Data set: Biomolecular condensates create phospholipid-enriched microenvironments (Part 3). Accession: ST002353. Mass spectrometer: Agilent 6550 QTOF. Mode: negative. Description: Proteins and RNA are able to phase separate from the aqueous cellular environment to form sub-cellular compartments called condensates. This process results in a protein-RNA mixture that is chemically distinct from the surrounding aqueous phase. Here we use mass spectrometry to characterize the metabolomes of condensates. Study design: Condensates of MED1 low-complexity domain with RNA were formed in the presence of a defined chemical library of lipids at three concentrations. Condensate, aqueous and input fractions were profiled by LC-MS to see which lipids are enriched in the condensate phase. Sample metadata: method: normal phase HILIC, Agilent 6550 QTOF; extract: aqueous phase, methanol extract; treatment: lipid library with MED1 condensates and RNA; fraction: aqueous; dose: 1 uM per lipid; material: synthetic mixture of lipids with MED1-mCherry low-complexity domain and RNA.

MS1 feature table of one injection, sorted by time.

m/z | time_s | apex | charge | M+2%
168.030 | 1562 | 9.3e3 | - | -
325.196 | 1562 | 8.8e3 | - | -
271.032 | 1562 | 8.4e3 | - | -
211.098 | 1562 | 8.2e3 | - | -
255.124 | 1562 | 8.2e3 | - | -
295.180 | 1562 | 8.1e3 | - | -
212.137 | 1562 | 7.9e3 | - | -
347.128 | 1562 | 7.8e3 | - | -
236.104 | 1562 | 7.8e3 | - | -
166.062 | 1562 | 7.6e3 | - | -
267.086 | 1562 | 7.3e3 | - | -
267.122 | 1562 | 7.2e3 | - | -
225.079 | 1562 | 6.5e3 | - | -
327.180 | 1562 | 6.5e3 | - | -
353.194 | 1562 | 6.0e3 | - | -
183.066 | 1562 | 5.2e3 | - | -
486.956 | 1562 | 5.0e3 | - | -
169.050 | 1562 | 4.9e3 | - | -
341.160 | 1562 | 4.9e3 | - | -
267.158 | 1562 | 4.8e3 | - | -
786.972 | 1562 | 4.6e3 | - | -
211.060 | 1562 | 4.4e3 | - | -
183.139 | 1562 | 4.3e3 | - | -
117.056 | 1563 | 1.4e4 | - | -
388.979 | 1563 | 8.9e3 | - | -
428.214 | 1563 | 8.8e3 | - | -
711.056 | 1563 | 8.1e3 | - | -
697.042 | 1563 | 6.7e3 | - | -
733.038 | 1563 | 5.3e3 | - | -
103.024 | 1564 | 2.0e4 | - | -
429.211 | 1564 | 1.7e4 | - | -
131.071 | 1564 | 1.4e4 | - | -
673.100 | 1564 | 1.4e4 | - | -
416.198 | 1564 | 1.3e4 | - | -
365.034 | 1564 | 1.3e4 | - | -
132.036 | 1564 | 9.6e3 | - | -
347.167 | 1564 | 9.4e3 | - | -
695.083 | 1564 | 8.6e3 | - | -
345.151 | 1564 | 8.3e3 | - | -
213.037 | 1564 | 8.1e3 | - | -
398.202 | 1564 | 7.9e3 | - | -
649.158 | 1564 | 6.1e3 | - | -
192.033 | 1565 | 2.5e4 | - | -
635.145 | 1565 | 2.1e4 | 1 | -
351.021 | 1565 | 2.1e4 | - | -
659.084 | 1565 | 1.3e4 | - | -
383.206 | 1565 | 9.5e3 | - | -
413.207 | 1565 | 6.0e3 | - | -
326.027 | 1565 | 5.6e3 | - | -
681.067 | 1565 | 5.4e3 | - | -
657.126 | 1566 | 1.8e4 | - | -
326.990 | 1566 | 1.0e4 | - | -
179.013 | 1566 | 8.2e3 | - | -
339.017 | 1566 | 7.9e3 | - | -
679.108 | 1566 | 7.2e3 | - | -
304.115 | 1566 | 5.0e3 | - | -
296.009 | 1567 | 1.4e4 | - | -
350.052 | 1567 | 1.3e4 | - | -
275.057 | 1567 | 1.0e4 | - | -
192.991 | 1567 | 9.3e3 | - | -
973.157 | 1567 | 8.2e3 | - | -
266.149 | 1567 | 6.1e3 | - | -
165.092 | 1567 | 5.4e3 | - | -
222.020 | 1568 | 7.8e3 | - | -
201.027 | 1568 | 7.8e3 | - | -
251.011 | 1568 | 7.0e3 | - | -
204.034 | 1568 | 6.8e3 | - | -
644.114 | 1568 | 6.6e3 | - | -
987.173 | 1568 | 6.4e3 | - | -
247.040 | 1568 | 6.2e3 | - | -
665.093 | 1568 | 5.7e3 | - | -
210.990 | 1568 | 5.6e3 | - | -
303.054 | 1569 | 1.3e4 | - | -
289.214 | 1569 | 8.2e3 | - | -
285.170 | 1569 | 6.8e3 | - | -
297.006 | 1570 | 1.3e4 | - | -
971.199 | 1570 | 9.9e3 | - | -
147.030 | 1570 | 8.6e3 | - | -
162.043 | 1570 | 7.7e3 | - | -
280.042 | 1570 | 7.3e3 | - | -
444.109 | 1570 | 5.8e3 | - | -
203.946 | 1570 | 5.8e3 | - | -
462.119 | 1570 | 5.2e3 | - | -
267.233 | 1570 | 5.2e3 | - | -
295.155 | 1572 | 1.3e4 | - | -
34.968 | 1572 | 6.8e3 | - | -
298.007 | 1572 | 5.3e3 | - | -
223.013 | 1573 | 1.0e4 | - | -
270.142 | 1574 | 8.2e3 | - | -
158.940 | 1574 | 8.2e3 | - | -
251.014 | 1574 | 6.5e3 | - | -
167.016 | 1574 | 5.9e3 | - | -
643.111 | 1575 | 2.3e4 | - | -
295.011 | 1575 | 8.4e3 | - | -
187.096 | 1575 | 8.2e3 | - | -
179.016 | 1575 | 7.8e3 | - | -
622.132 | 1577 | 9.4e3 | - | -
332.041 | 1577 | 9.4e3 | - | -
227.163 | 1578 | 6.4e3 | - | -
173.081 | 1579 | 7.7e3 | - | -
349.058 | 1580 | 1.7e4 | - | -
288.034 | 1580 | 1.0e4 | - | -
230.988 | 1580 | 7.9e3 | - | -
368.215 | 1580 | 7.2e3 | - | -
103.038 | 1580 | 6.5e3 | - | -
957.183 | 1581 | 1.5e4 | - | -
465.112 | 1581 | 8.4e3 | - | -
353.031 | 1581 | 7.6e3 | - | -
431.090 | 1581 | 7.3e3 | - | -
213.149 | 1581 | 6.4e3 | - | -
152.020 | 1581 | 6.4e3 | - | -
187.063 | 1582 | 1.1e4 | - | -
243.152 | 1582 | 6.3e3 | - | -
142.994 | 1583 | 1.1e4 | - | -
289.031 | 1583 | 8.6e3 | - | -
157.061 | 1583 | 7.5e3 | - | -
143.034 | 1583 | 7.5e3 | - | -
185.155 | 1585 | 1.2e4 | - | -
249.185 | 1585 | 1.0e4 | - | -
165.020 | 1585 | 9.3e3 | - | -
87.009 | 1585 | 8.5e3 | - | -
153.015 | 1586 | 1.0e4 | - | -
223.014 | 1587 | 9.3e3 | - | -
34.968 | 1587 | 8.0e3 | - | -
294.984 | 1588 | 1.2e4 | - | -
227.093 | 1588 | 1.0e4 | - | -
936.204 | 1588 | 6.5e3 | - | -
328.084 | 1589 | 1.1e4 | - | -
248.040 | 1589 | 8.5e3 | - | -
276.168 | 1590 | 9.3e3 | - | -
445.106 | 1590 | 7.9e3 | - | -
202.999 | 1590 | 7.7e3 | - | -
358.997 | 1590 | 7.3e3 | - | -
235.162 | 1591 | 1.1e4 | - | -
163.040 | 1592 | 1.3e4 | - | -
259.003 | 1592 | 7.8e3 | - | -
179.013 | 1592 | 7.6e3 | - | -
206.015 | 1593 | 8.7e3 | - | -
176.999 | 1595 | 1.1e4 | - | -
193.010 | 1596 | 1.8e4 | - | -
120.035 | 1596 | 1.2e4 | - | -
115.040 | 1596 | 1.0e4 | - | -
113.989 | 1597 | 9.0e3 | - | -
655.420 | 1597 | 7.1e3 | - | -
347.004 | 1598 | 8.1e3 | - | -
367.177 | 1598 | 8.0e3 | - | -
420.110 | 1599 | 9.5e3 | - | -
161.020 | 1599 | 7.3e3 | - | -
633.186 | 1600 | 1.3e4 | - | -
103.039 | 1600 | 7.3e3 | - | -
340.010 | 1601 | 1.3e4 | - | -
203.035 | 1601 | 8.1e3 | - | -
955.224 | 1604 | 1.1e4 | - | -
464.116 | 1604 | 8.4e3 | - | -
165.019 | 1604 | 8.1e3 | - | -
308.106 | 1604 | 7.8e3 | - | -
308.194 | 1605 | 9.5e3 | - | -
254.995 | 1605 | 7.9e3 | - | -
208.032 | 1605 | 7.7e3 | - | -
259.079 | 1607 | 8.6e3 | - | -
87.009 | 1608 | 9.9e3 | - | -
202.999 | 1608 | 9.4e3 | - | -
192.030 | 1611 | 2.5e4 | - | -
345.151 | 1611 | 8.3e3 | - | -
162.043 | 1611 | 8.1e3 | - | -
159.939 | 1612 | 1.4e4 | - | -
153.012 | 1612 | 1.0e4 | - | -
55.018 | 1612 | 9.2e3 | - | -
249.035 | 1615 | 9.0e3 | - | -
207.010 | 1616 | 1.1e4 | - | -
197.023 | 1616 | 9.6e3 | - | -
154.063 | 1616 | 9.1e3 | - | -
309.035 | 1617 | 1.2e4 | - | -
180.991 | 1617 | 9.4e3 | - | -
289.030 | 1617 | 8.6e3 | - | -
326.994 | 1618 | 1.2e4 | - | -
132.014 | 1618 | 1.1e4 | - | -
341.009 | 1619 | 1.2e4 | - | -
205.021 | 1621 | 8.5e3 | - | -
141.092 | 1622 | 1.1e4 | - | -
465.112 | 1622 | 9.0e3 | - | -
445.106 | 1623 | 8.4e3 | - | -
115.076 | 1624 | 1.1e4 | - | -
145.014 | 1624 | 9.8e3 | - | -
308.999 | 1624 | 9.4e3 | - | -
153.014 | 1625 | 1.2e4 | - | -
234.082 | 1625 | 8.3e3 | - | -
248.040 | 1627 | 8.7e3 | - | -
351.041 | 1629 | 9.0e3 | - | -
235.096 | 1629 | 7.7e3 | - | -
192.034 | 1630 | 2.4e4 | - | -
192.015 | 1630 | 1.6e4 | - | -
196.026 | 1630 | 9.9e3 | - | -
297.170 | 1632 | 9.3e3 | - | -
197.081 | 1633 | 1.1e4 | - | -
406.094 | 1633 | 9.0e3 | - | -
205.026 | 1635 | 9.9e3 | - | -
355.026 | 1635 | 9.6e3 | - | -
339.181 | 1636 | 9.5e3 | - | -
279.160 | 1636 | 9.0e3 | - | -
